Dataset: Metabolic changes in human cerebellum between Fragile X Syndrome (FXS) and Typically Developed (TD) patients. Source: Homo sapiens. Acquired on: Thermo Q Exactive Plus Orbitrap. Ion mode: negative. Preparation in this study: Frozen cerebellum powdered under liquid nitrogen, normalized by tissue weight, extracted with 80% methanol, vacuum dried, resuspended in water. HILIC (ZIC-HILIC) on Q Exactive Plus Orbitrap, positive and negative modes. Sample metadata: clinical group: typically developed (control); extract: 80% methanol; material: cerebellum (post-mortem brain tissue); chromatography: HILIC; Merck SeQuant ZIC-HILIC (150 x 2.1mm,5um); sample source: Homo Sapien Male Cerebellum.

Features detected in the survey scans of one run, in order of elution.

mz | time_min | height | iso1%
311.178 | 5.30 | 2.6e4 | -
288.108 | 5.30 | 2.7e4 | -
115.920 | 5.32 | 2.2e5 | -
89.032 | 5.32 | 1.0e5 | -
103.014 | 5.32 | 9.3e4 | -
186.022 | 5.32 | 8.3e4 | -
172.062 | 5.32 | 6.0e4 | -
89.034 | 5.32 | 4.6e4 | -
250.003 | 5.32 | 4.5e4 | -
228.089 | 5.32 | 3.8e4 | -
110.975 | 5.32 | 3.5e4 | -
245.971 | 5.32 | 3.1e4 | -
226.083 | 5.33 | 9.2e4 | 12
101.060 | 5.35 | 1.6e5 | -
135.894 | 5.35 | 1.2e5 | -
248.007 | 5.35 | 1.1e5 | -
137.891 | 5.35 | 4.6e4 | -
116.920 | 5.35 | 3.5e4 | -
152.923 | 5.35 | 3.4e4 | -
91.029 | 5.37 | 2.0e5 | -
204.017 | 5.37 | 1.1e5 | -
317.102 | 5.37 | 1.1e5 | 16
128.034 | 5.37 | 8.2e4 | -
239.871 | 5.37 | 7.7e4 | -
95.024 | 5.37 | 7.0e4 | -
215.064 | 5.37 | 6.7e4 | -
206.013 | 5.37 | 4.2e4 | -
340.796 | 5.37 | 3.1e4 | -
204.913 | 5.37 | 3.1e4 | -
116.071 | 5.37 | 2.8e4 | -
247.998 | 5.37 | 2.7e4 | -
120.065 | 5.40 | 1.7e5 | -
138.909 | 5.40 | 3.8e4 | -
159.918 | 5.40 | 3.4e4 | -
130.090 | 5.42 | 1.3e5 | -
355.188 | 5.42 | 3.3e4 | -
131.035 | 5.45 | 1.6e5 | -
162.913 | 5.45 | 7.7e4 | -
149.046 | 5.45 | 5.6e4 | -
123.019 | 5.45 | 3.9e4 | -
273.077 | 5.45 | 3.2e4 | -
239.105 | 5.45 | 2.7e4 | -
243.899 | 5.45 | 3.2e4 | -
201.906 | 5.47 | 8.2e4 | -
130.094 | 5.47 | 5.1e4 | -
146.024 | 5.49 | 2.0e5 | -
100.003 | 5.49 | 2.9e4 | -
182.027 | 5.49 | 2.7e4 | -
143.915 | 5.52 | 1.2e5 | -
116.034 | 5.52 | 7.2e4 | -
184.097 | 5.54 | 1.5e5 | -
269.060 | 5.54 | 2.8e4 | -
136.891 | 5.57 | 2.3e5 | -
146.024 | 5.59 | 2.3e5 | -
128.028 | 5.59 | 5.2e4 | -
196.072 | 5.59 | 3.7e4 | -
280.079 | 5.59 | 3.1e4 | -
116.923 | 5.59 | 3.0e4 | -
151.006 | 5.59 | 2.7e4 | -
94.037 | 5.62 | 1.1e5 | -
213.078 | 5.62 | 5.5e4 | -
317.008 | 5.62 | 1.4e5 | -
228.089 | 5.62 | 4.0e4 | -
128.029 | 5.64 | 1.1e5 | -
230.012 | 5.64 | 7.9e4 | -
202.073 | 5.64 | 6.8e4 | -
120.065 | 5.66 | 1.6e5 | -
119.034 | 5.66 | 1.6e5 | -
336.105 | 5.66 | 6.6e4 | -
140.071 | 5.66 | 6.0e4 | -
190.009 | 5.66 | 5.5e4 | -
257.078 | 5.66 | 5.3e4 | -
315.050 | 5.66 | 4.1e4 | -
289.056 | 5.66 | 3.6e4 | -
245.945 | 5.66 | 2.9e4 | -
205.983 | 5.66 | 2.8e4 | -
396.116 | 5.67 | 6.3e4 | 14
402.152 | 5.67 | 3.3e4 | -
213.012 | 5.69 | 2.0e5 | -
150.016 | 5.69 | 1.9e5 | -
225.966 | 5.69 | 1.4e5 | 8
279.060 | 5.69 | 1.2e5 | 10
229.959 | 5.69 | 6.9e4 | -
165.990 | 5.69 | 6.7e4 | -
330.069 | 5.69 | 5.4e4 | -
186.022 | 5.69 | 5.0e4 | -
135.944 | 5.69 | 3.4e4 | -
418.098 | 5.69 | 3.1e4 | -
295.034 | 5.69 | 2.8e4 | -
228.960 | 5.69 | 2.1e5 | 18
237.091 | 5.69 | 5.0e4 | -
126.904 | 5.71 | 1.9e5 | -
116.071 | 5.71 | 6.4e4 | -
209.949 | 5.71 | 6.0e4 | -
201.113 | 5.71 | 5.7e4 | -
275.982 | 5.71 | 4.9e4 | -
267.953 | 5.71 | 4.6e4 | -
226.830 | 5.71 | 3.8e4 | -
155.070 | 5.71 | 2.8e4 | -
131.035 | 5.74 | 2.4e5 | -
92.024 | 5.74 | 2.4e5 | -
121.028 | 5.74 | 2.2e5 | -
82.028 | 5.74 | 2.1e5 | -
120.056 | 5.74 | 2.1e5 | -
122.035 | 5.74 | 2.1e5 | -
121.051 | 5.74 | 2.0e5 | -
157.051 | 5.74 | 1.8e5 | -
159.067 | 5.74 | 1.8e5 | -
133.051 | 5.74 | 1.8e5 | -
124.050 | 5.74 | 1.7e5 | -
186.078 | 5.74 | 1.6e5 | -
105.045 | 5.74 | 1.4e5 | -
175.062 | 5.74 | 1.4e5 | -
107.024 | 5.74 | 1.4e5 | -
99.019 | 5.74 | 1.3e5 | -
147.067 | 5.74 | 1.3e5 | -
95.024 | 5.74 | 1.2e5 | -
189.077 | 5.74 | 1.2e5 | -
138.066 | 5.74 | 1.2e5 | -
162.066 | 5.74 | 1.2e5 | -
173.082 | 5.74 | 1.1e5 | -
108.019 | 5.74 | 1.1e5 | -
110.035 | 5.74 | 1.1e5 | -
177.077 | 5.74 | 9.9e4 | -
172.062 | 5.74 | 9.9e4 | -
111.055 | 5.74 | 9.9e4 | -
152.046 | 5.74 | 9.1e4 | -
187.062 | 5.74 | 9.0e4 | -
146.071 | 5.74 | 8.9e4 | -
125.035 | 5.74 | 8.7e4 | -
97.039 | 5.74 | 8.4e4 | -
144.056 | 5.74 | 8.0e4 | -
184.062 | 5.74 | 7.6e4 | -
173.046 | 5.74 | 6.7e4 | -
302.052 | 5.74 | 6.1e4 | -
160.051 | 5.74 | 6.0e4 | -
139.050 | 5.74 | 6.0e4 | -
178.071 | 5.74 | 5.9e4 | -
146.035 | 5.74 | 5.8e4 | -
214.073 | 5.74 | 5.2e4 | -
108.055 | 5.74 | 5.1e4 | -
158.046 | 5.74 | 5.0e4 | -
200.093 | 5.74 | 5.0e4 | -
212.094 | 5.74 | 4.9e4 | -
165.077 | 5.74 | 4.8e4 | -
225.089 | 5.74 | 4.3e4 | -
123.019 | 5.74 | 4.2e4 | -
188.057 | 5.74 | 4.2e4 | -
128.041 | 5.74 | 4.1e4 | -
128.082 | 5.74 | 4.1e4 | -
151.050 | 5.74 | 4.0e4 | -
228.089 | 5.74 | 3.9e4 | -
162.077 | 5.74 | 3.8e4 | -
229.084 | 5.74 | 3.8e4 | -
132.922 | 5.74 | 3.7e4 | -
135.055 | 5.74 | 3.6e4 | -
127.050 | 5.74 | 3.4e4 | -
243.100 | 5.74 | 3.1e4 | -
231.099 | 5.74 | 3.0e4 | -
245.078 | 5.74 | 3.0e4 | -
230.105 | 5.74 | 2.8e4 | -
339.123 | 5.74 | 5.2e4 | -
320.063 | 5.76 | 1.1e5 | 15
198.078 | 5.76 | 8.0e4 | -
221.974 | 5.76 | 6.1e4 | -
142.998 | 5.76 | 5.7e4 | -
190.073 | 5.76 | 5.2e4 | -
299.068 | 5.76 | 3.9e4 | -
122.024 | 5.76 | 3.3e4 | -
283.069 | 5.76 | 4.5e4 | 12
309.119 | 5.76 | 4.3e4 | 12
115.920 | 5.78 | 2.0e5 | -
101.933 | 5.78 | 4.6e4 | -
140.985 | 5.78 | 4.3e4 | -
173.008 | 5.78 | 3.4e4 | -
247.969 | 5.81 | 1.3e5 | -
203.979 | 5.81 | 7.6e4 | -
219.992 | 5.81 | 7.1e4 | -
265.964 | 5.81 | 4.7e4 | -
99.007 | 5.81 | 3.5e4 | -
111.008 | 5.81 | 2.8e4 | -
319.077 | 5.81 | 3.6e4 | 11
91.029 | 5.83 | 1.5e5 | -
277.013 | 5.83 | 3.9e4 | -
241.038 | 5.83 | 3.8e4 | -
164.071 | 5.83 | 3.1e4 | -
233.021 | 5.84 | 7.9e4 | -
414.171 | 5.84 | 2.9e4 | 22
225.064 | 5.86 | 9.4e4 | 17
226.996 | 5.86 | 3.7e4 | -
116.923 | 5.86 | 3.5e4 | -
286.998 | 5.86 | 3.3e4 | -
185.056 | 5.88 | 5.8e4 | -
187.072 | 5.91 | 1.3e5 | -
124.990 | 5.91 | 1.3e5 | -
200.173 | 5.91 | 3.0e4 | -
141.055 | 5.91 | 2.7e4 | -
131.035 | 5.93 | 1.7e5 | -
199.072 | 5.93 | 5.1e4 | -
183.066 | 5.93 | 4.9e4 | -
228.089 | 5.93 | 3.2e4 | -
212.094 | 5.93 | 3.0e4 | -
109.076 | 5.93 | 2.9e4 | -
192.033 | 5.95 | 1.5e5 | -
144.029 | 5.95 | 1.1e5 | -
126.019 | 5.95 | 5.7e4 | -
120.065 | 5.98 | 1.7e5 | -
199.097 | 5.98 | 3.7e4 | -
116.931 | 5.98 | 3.3e4 | -
116.923 | 5.98 | 3.2e4 | -
127.039 | 5.98 | 2.9e4 | -
114.933 | 6.00 | 2.5e5 | -
146.024 | 6.03 | 2.2e5 | -
245.971 | 6.03 | 1.5e5 | -
209.969 | 6.03 | 1.5e5 | -
116.034 | 6.03 | 6.3e4 | -
118.932 | 6.03 | 5.6e4 | -
146.972 | 6.03 | 3.8e4 | -
231.023 | 6.03 | 3.4e4 | -
113.023 | 6.03 | 3.0e4 | -
220.976 | 6.05 | 4.4e4 | -
224.916 | 6.05 | 4.3e4 | -
272.972 | 6.05 | 2.6e4 | -
91.029 | 6.08 | 1.4e5 | -
346.082 | 6.08 | 6.0e4 | -
119.024 | 6.08 | 3.7e4 | -
96.055 | 6.08 | 2.7e4 | -
288.966 | 6.10 | 7.4e4 | 10
242.078 | 6.10 | 6.7e4 | -
213.089 | 6.10 | 5.2e4 | -
144.056 | 6.10 | 5.0e4 | -
146.071 | 6.10 | 4.7e4 | -
214.073 | 6.10 | 4.1e4 | -
146.035 | 6.10 | 3.7e4 | -
93.008 | 6.10 | 3.7e4 | -
108.055 | 6.10 | 3.4e4 | -
166.061 | 6.10 | 3.2e4 | -
133.059 | 6.10 | 3.0e4 | -
135.066 | 6.10 | 2.6e4 | -
273.110 | 6.10 | 2.6e4 | -
131.035 | 6.13 | 1.4e5 | -
121.051 | 6.13 | 9.2e4 | -
173.046 | 6.13 | 5.5e4 | -
210.078 | 6.13 | 5.4e4 | -
216.089 | 6.13 | 4.9e4 | -
336.105 | 6.13 | 4.7e4 | 11
204.913 | 6.13 | 3.9e4 | -
338.019 | 6.13 | 3.6e4 | -
203.067 | 6.13 | 3.6e4 | -
200.094 | 6.13 | 3.4e4 | -
158.071 | 6.13 | 2.8e4 | -
174.066 | 6.13 | 2.8e4 | -
133.040 | 6.13 | 2.7e4 | -
133.991 | 6.15 | 1.7e5 | -
185.021 | 6.15 | 1.3e5 | -
161.082 | 6.15 | 4.1e4 | -
164.046 | 6.15 | 3.1e4 | -
284.082 | 6.15 | 3.0e4 | -
161.893 | 6.17 | 6.2e4 | -
116.923 | 6.17 | 3.4e4 | -
284.948 | 6.17 | 2.9e4 | -
138.940 | 6.17 | 2.8e4 | -
91.029 | 6.20 | 8.7e4 | -
97.028 | 6.20 | 3.4e4 | -
262.987 | 6.20 | 5.1e4 | -
116.932 | 6.22 | 3.4e4 | -
190.073 | 6.25 | 3.8e4 | -
185.092 | 6.25 | 3.1e4 | -
306.058 | 6.25 | 3.1e4 | -
121.028 | 6.27 | 2.3e5 | -
101.060 | 6.27 | 1.6e5 | -
138.066 | 6.27 | 5.2e4 | -
156.920 | 6.27 | 4.2e4 | -
194.876 | 6.27 | 3.0e4 | -
360.999 | 6.27 | 2.6e4 | -
116.070 | 6.30 | 1.4e5 | -
150.041 | 6.30 | 7.9e4 | -
165.076 | 6.30 | 6.4e4 | -
259.130 | 6.30 | 3.6e4 | -
131.035 | 6.35 | 2.4e5 | -
91.029 | 6.35 | 1.9e5 | -
186.078 | 6.35 | 1.9e5 | -
225.089 | 6.35 | 6.4e4 | -
228.089 | 6.35 | 5.4e4 | -
151.018 | 6.35 | 5.4e4 | -
183.067 | 6.35 | 5.0e4 | -
239.105 | 6.35 | 4.8e4 | -
134.071 | 6.35 | 4.7e4 | -
133.059 | 6.35 | 4.2e4 | -
243.100 | 6.35 | 3.3e4 | -
224.094 | 6.35 | 2.8e4 | -
226.073 | 6.35 | 2.7e4 | -
232.084 | 6.35 | 2.7e4 | -
229.084 | 6.35 | 2.7e4 | -
223.073 | 6.35 | 2.6e4 | -
224.956 | 6.35 | 3.0e4 | -
151.039 | 6.37 | 3.0e4 | -
183.967 | 6.37 | 2.9e4 | -
286.026 | 6.37 | 4.7e4 | -
173.007 | 6.39 | 2.5e5 | 7
152.022 | 6.39 | 1.5e5 | -
188.981 | 6.39 | 7.0e4 | -
213.000 | 6.39 | 6.6e4 | -
224.946 | 6.39 | 2.8e4 | -
325.042 | 6.40 | 1.9e5 | 10
290.945 | 6.40 | 7.4e4 | -
362.114 | 6.40 | 4.4e4 | -
306.918 | 6.40 | 2.8e4 | -
171.067 | 6.42 | 2.3e5 | -
91.029 | 6.42 | 1.9e5 | -
187.062 | 6.42 | 1.1e5 | -
248.957 | 6.42 | 1.1e5 | 4
201.078 | 6.42 | 7.6e4 | -
184.062 | 6.42 | 7.3e4 | -
228.089 | 6.42 | 6.0e4 | -
243.100 | 6.42 | 5.8e4 | -
341.016 | 6.42 | 4.8e4 | 12
229.084 | 6.42 | 4.3e4 | -
255.100 | 6.42 | 4.2e4 | -
230.105 | 6.42 | 4.1e4 | -
269.116 | 6.42 | 4.1e4 | -
241.084 | 6.42 | 4.1e4 | -
237.090 | 6.42 | 4.0e4 | -
239.105 | 6.42 | 3.9e4 | -
257.116 | 6.42 | 3.5e4 | -
143.034 | 6.42 | 3.3e4 | -
240.089 | 6.42 | 3.3e4 | -
226.073 | 6.42 | 3.0e4 | -
253.084 | 6.42 | 2.8e4 | -
251.951 | 6.44 | 1.8e5 | 15
191.019 | 6.44 | 1.2e5 | -
303.060 | 6.44 | 8.8e4 | -
190.001 | 6.44 | 6.6e4 | -
268.962 | 6.44 | 6.3e4 | -
252.950 | 6.44 | 5.4e4 | -
477.218 | 6.44 | 4.3e4 | -
228.974 | 6.44 | 4.1e4 | -
463.203 | 6.44 | 3.5e4 | -
120.065 | 6.47 | 1.6e5 | -
236.004 | 6.47 | 1.6e5 | 11
151.029 | 6.47 | 1.4e5 | -
129.018 | 6.47 | 1.4e5 | -
225.089 | 6.47 | 7.3e4 | -
368.031 | 6.47 | 5.2e4 | 27
172.006 | 6.47 | 4.9e4 | -
173.056 | 6.47 | 4.3e4 | -
296.074 | 6.47 | 3.0e4 | -
133.991 | 6.49 | 2.0e5 | -
240.871 | 6.49 | 1.8e5 | -
115.039 | 6.49 | 1.6e5 | -
238.870 | 6.49 | 1.3e5 | -
215.997 | 6.49 | 1.0e5 | -
233.992 | 6.49 | 6.5e4 | -
289.071 | 6.49 | 5.2e4 | -
191.997 | 6.49 | 2.8e4 | -
252.921 | 6.50 | 4.6e4 | -
121.051 | 6.52 | 2.4e5 | -
157.051 | 6.52 | 2.4e5 | -
150.066 | 6.52 | 2.2e5 | -
82.029 | 6.52 | 2.2e5 | -
130.040 | 6.52 | 2.1e5 | -
108.019 | 6.52 | 2.1e5 | -
159.067 | 6.52 | 2.1e5 | -
133.051 | 6.52 | 2.0e5 | -
124.051 | 6.52 | 1.9e5 | -
175.062 | 6.52 | 1.9e5 | -
105.045 | 6.52 | 1.7e5 | -
82.040 | 6.52 | 1.7e5 | -
189.077 | 6.52 | 1.6e5 | -
187.097 | 6.52 | 1.6e5 | -
110.035 | 6.52 | 1.6e5 | -
162.066 | 6.52 | 1.5e5 | -
107.024 | 6.52 | 1.5e5 | -
81.044 | 6.52 | 1.5e5 | -
99.019 | 6.52 | 1.5e5 | -
95.024 | 6.52 | 1.4e5 | -
149.046 | 6.52 | 1.4e5 | -
177.077 | 6.52 | 1.3e5 | -
138.066 | 6.52 | 1.3e5 | -
121.040 | 6.52 | 1.3e5 | -
111.055 | 6.52 | 1.2e5 | -
125.035 | 6.52 | 1.1e5 | -
111.019 | 6.52 | 1.0e5 | -
160.892 | 6.52 | 1.0e5 | -
137.035 | 6.52 | 9.1e4 | -
161.046 | 6.52 | 9.0e4 | -
97.039 | 6.52 | 8.9e4 | -
166.061 | 6.52 | 8.5e4 | -
116.024 | 6.52 | 7.2e4 | -
113.034 | 6.52 | 7.0e4 | -
100.039 | 6.52 | 6.4e4 | -
123.019 | 6.52 | 5.8e4 | -
225.089 | 6.52 | 5.7e4 | -
96.055 | 6.52 | 5.1e4 | -
135.055 | 6.52 | 4.8e4 | -
115.050 | 6.52 | 3.9e4 | -
97.028 | 6.52 | 3.8e4 | -
232.084 | 6.52 | 3.3e4 | -
223.073 | 6.52 | 3.3e4 | -
100.003 | 6.52 | 3.0e4 | -
